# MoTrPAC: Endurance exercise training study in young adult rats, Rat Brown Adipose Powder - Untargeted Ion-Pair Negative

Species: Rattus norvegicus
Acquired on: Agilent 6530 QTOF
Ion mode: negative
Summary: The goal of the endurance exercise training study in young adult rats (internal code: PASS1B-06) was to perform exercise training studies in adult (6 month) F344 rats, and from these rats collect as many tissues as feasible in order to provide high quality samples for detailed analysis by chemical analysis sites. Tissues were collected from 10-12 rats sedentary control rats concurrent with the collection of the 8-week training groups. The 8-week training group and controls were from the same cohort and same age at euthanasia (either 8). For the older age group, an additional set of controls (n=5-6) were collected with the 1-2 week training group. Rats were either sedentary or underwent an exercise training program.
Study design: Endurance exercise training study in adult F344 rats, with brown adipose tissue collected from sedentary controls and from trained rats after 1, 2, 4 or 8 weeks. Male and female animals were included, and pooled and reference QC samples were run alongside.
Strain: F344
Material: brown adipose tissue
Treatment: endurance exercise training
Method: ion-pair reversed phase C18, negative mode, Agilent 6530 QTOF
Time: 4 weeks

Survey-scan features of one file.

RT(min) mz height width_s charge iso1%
2.05 672.941 2.2e3 12 - -
2.05 662.992 2.1e3 6 - -
2.05 636.983 1.9e3 11 - -
2.05 774.915 1.9e3 17 1 61
2.05 378.907 1.8e3 19 - -
2.06 397.006 9.8e3 10 1 18
2.06 539.001 7.5e3 19 - -
2.06 545.016 5.7e3 18 - -
2.06 321.019 4.4e3 11 - -
2.06 490.967 4.4e3 12 - -
2.06 492.957 4.2e3 13 - -
2.06 293.050 3.5e3 9 - -
2.06 252.969 3.4e3 11 - -
2.06 576.944 3.0e3 25 1 55
2.06 720.976 3.0e3 19 - -
2.06 714.950 2.8e3 6 - -
2.06 410.950 2.6e3 6 - -
2.06 220.008 2.5e3 12 - -
2.06 674.940 2.4e3 17 - -
2.06 796.959 2.2e3 15 - -
2.06 590.943 2.2e3 14 - -
2.06 734.930 2.1e3 15 - -
2.06 514.955 2.0e3 12 - -
2.06 639.977 2.0e3 14 - -
2.06 709.016 1.8e3 10 - -
2.08 474.969 8.9e3 24 1 21
2.08 387.028 4.2e3 27 - -
2.08 403.021 3.2e3 12 - -
2.08 656.955 3.2e3 19 - -
2.08 394.963 2.7e3 26 - -
2.08 658.949 2.6e3 20 - -
2.08 396.876 2.0e3 16 - -
2.08 210.923 1.8e3 21 - -
2.10 480.986 8.6e3 23 - -
2.10 732.933 2.8e3 21 - -
2.10 318.975 2.7e3 22 - -
2.10 553.972 1.8e3 5 - -
2.13 442.041 2.8e3 6 - -
2.13 524.045 2.5e3 8 - -
2.13 430.973 2.2e3 15 - -
2.13 438.031 1.9e3 9 - -
2.15 338.057 6.7e3 11 1 23
2.15 356.029 3.2e3 10 - -
2.15 378.011 3.0e3 12 - -
2.15 326.988 2.6e3 14 - -
2.16 262.070 4.2e3 9 - -
2.16 284.052 1.9e3 11 - -
2.18 189.097 4.9e3 7 - -
2.18 392.152 2.5e3 7 - -
2.18 509.107 2.4e3 10 - -
2.18 497.151 2.3e3 8 - -
2.18 513.113 1.9e3 9 - -
2.18 476.076 1.9e3 22 - -
2.20 409.129 7.6e3 8 1 22
2.20 415.148 5.4e3 8 - -
2.20 383.126 5.4e3 8 - -
2.20 354.083 4.8e3 10 - -
2.20 236.004 4.2e3 13 - -
2.20 612.196 3.1e3 6 - -
2.20 633.280 2.8e3 5 - -
2.20 573.134 2.2e3 9 - -
2.20 533.167 2.0e3 9 - -
2.20 519.126 1.9e3 8 - -
2.21 486.222 5.6e3 6 - -
2.21 512.226 3.9e3 7 - -
2.21 339.163 3.5e3 7 - -
2.21 568.225 3.4e3 7 - -
2.21 250.952 3.2e3 9 - -
2.21 405.104 3.0e3 7 - -
2.21 215.065 2.9e3 6 - -
2.21 342.174 2.7e3 6 - -
2.21 310.123 2.5e3 9 - -
2.21 644.207 2.3e3 8 - -
2.21 618.217 2.1e3 5 - -
2.21 570.141 2.1e3 5 - -
2.21 492.241 2.0e3 5 - -
2.21 580.166 2.0e3 6 - -
2.21 449.081 1.9e3 6 - -
2.23 304.103 7.4e3 9 - -
2.23 491.133 5.1e3 9 1 31
2.23 436.243 5.0e3 6 - -
2.23 480.203 4.7e3 7 1 32
2.23 562.206 4.5e3 6 - -
2.23 427.102 3.2e3 8 1 40
2.23 417.063 3.0e3 7 - -
2.23 457.180 3.0e3 7 - -
2.23 551.138 2.6e3 6 - -
2.23 498.175 2.4e3 6 - -
2.23 451.163 2.3e3 8 - -
2.23 469.138 2.3e3 9 - -
2.23 589.320 2.3e3 4 - -
2.23 639.299 2.3e3 6 - -
2.23 501.143 2.1e3 7 - -
2.23 520.156 2.1e3 4 - -
2.23 524.264 2.1e3 5 - -
2.23 448.190 2.1e3 4 - -
2.23 683.264 1.9e3 5 - -
2.25 325.042 8.8e3 9 1 19
2.25 398.062 3.4e3 13 - -
2.25 380.090 2.8e3 11 - -
2.25 386.108 2.5e3 9 - -
2.25 290.944 2.2e3 10 - -
2.25 467.047 2.1e3 21 - -
2.25 502.047 2.1e3 8 - -
2.25 606.176 1.9e3 4 - -
2.26 462.094 3.4e3 11 - -
2.26 108.021 2.1e3 10 - -
2.26 312.069 2.0e3 22 - -
2.28 484.073 2.6e3 10 - -
2.28 424.136 1.9e3 6 - -
2.28 309.016 1.9e3 13 - -
2.30 556.973 4.9e3 6 - -
2.30 539.007 2.9e3 8 - -
2.30 413.002 2.4e3 8 - -
2.31 452.083 8.1e3 25 - -
2.31 616.088 3.1e3 16 - -
2.31 558.967 2.8e3 5 - -
2.31 395.096 2.7e3 6 - -
2.33 458.102 3.7e3 26 - -
2.33 528.069 3.2e3 27 - -
2.33 506.024 2.4e3 27 - -
2.33 347.047 2.3e3 4 - -
2.33 710.049 2.2e3 7 - -
2.33 483.053 2.1e3 5 - -
2.33 692.075 2.0e3 8 - -
2.35 470.056 7.0e3 22 - -
2.35 605.159 5.1e3 20 - -
2.35 629.154 2.8e3 10 - -
2.35 548.037 2.5e3 15 - -
2.35 565.146 1.9e3 10 - -
2.35 781.118 1.9e3 14 - -
2.36 376.099 7.1e3 24 - -
2.36 388.052 6.0e3 22 - -
2.36 218.111 4.3e3 9 - -
2.36 682.255 3.6e3 8 - -
2.36 505.086 2.8e3 12 - -
2.36 467.144 2.5e3 9 - -
2.36 277.084 2.4e3 9 - -
2.36 625.131 2.3e3 19 - -
2.36 670.215 2.2e3 7 - -
2.36 394.072 2.0e3 23 - -
2.36 564.017 1.8e3 15 - -
2.38 594.230 8.8e3 8 1 27
2.38 523.156 8.6e3 11 - -
2.38 377.123 8.3e3 8 1 23
2.38 541.129 7.2e3 11 - -
2.38 306.053 6.8e3 13 - -
2.38 600.250 5.8e3 9 - -
2.38 270.005 4.9e3 9 - -
2.38 576.160 4.3e3 9 1 48
2.38 464.038 3.5e3 23 - -
2.38 246.028 3.4e3 11 - -
2.38 614.200 3.0e3 7 - -
2.38 606.271 3.0e3 8 - -
2.38 631.219 2.9e3 10 - -
2.38 606.182 2.9e3 6 - -
2.38 776.210 2.8e3 9 - -
2.38 705.137 2.7e3 12 - -
2.38 677.342 2.7e3 6 - -
2.38 582.180 2.3e3 5 - -
2.38 652.152 2.1e3 6 - -
2.38 708.311 1.9e3 5 - -
2.38 759.256 1.9e3 6 - -
2.40 583.300 9.5e3 6 1 26
2.40 530.199 7.7e3 7 1 32
2.40 114.934 6.9e3 16 - -
2.40 671.323 6.4e3 7 - -
2.40 665.304 6.2e3 7 1 40
2.40 607.291 5.9e3 6 1 35
2.40 742.397 5.8e3 5 - -
2.40 524.264 5.8e3 7 - -
2.40 536.219 5.7e3 8 - -
2.40 601.271 5.6e3 6 1 32
2.40 454.216 5.3e3 6 - -
2.40 549.216 5.2e3 9 - -
2.40 417.066 5.1e3 9 1 39
2.40 371.189 4.8e3 9 - -
2.40 136.108 4.2e3 9 - -
2.40 588.112 4.1e3 8 - -
2.40 618.222 3.9e3 8 - -
2.40 753.327 3.5e3 7 - -
2.40 517.040 3.5e3 12 - -
2.40 453.194 3.4e3 10 - -
2.40 765.278 3.2e3 8 - -
2.40 818.381 3.2e3 5 - -
2.40 760.369 3.2e3 4 - -
2.40 594.135 3.2e3 6 1 50
2.40 748.415 3.0e3 5 - -
2.40 688.187 2.9e3 7 - -
2.40 390.050 2.9e3 18 - -
2.40 754.349 2.8e3 5 - -
2.40 517.139 2.8e3 11 - -
2.40 379.173 2.6e3 7 - -
2.40 588.211 2.5e3 7 - -
2.40 601.357 2.5e3 5 - -
2.40 558.164 2.5e3 7 - -
2.40 824.402 2.4e3 5 - -
2.40 700.225 2.4e3 9 - -
2.40 720.266 2.4e3 7 - -
2.40 836.352 2.4e3 5 - -
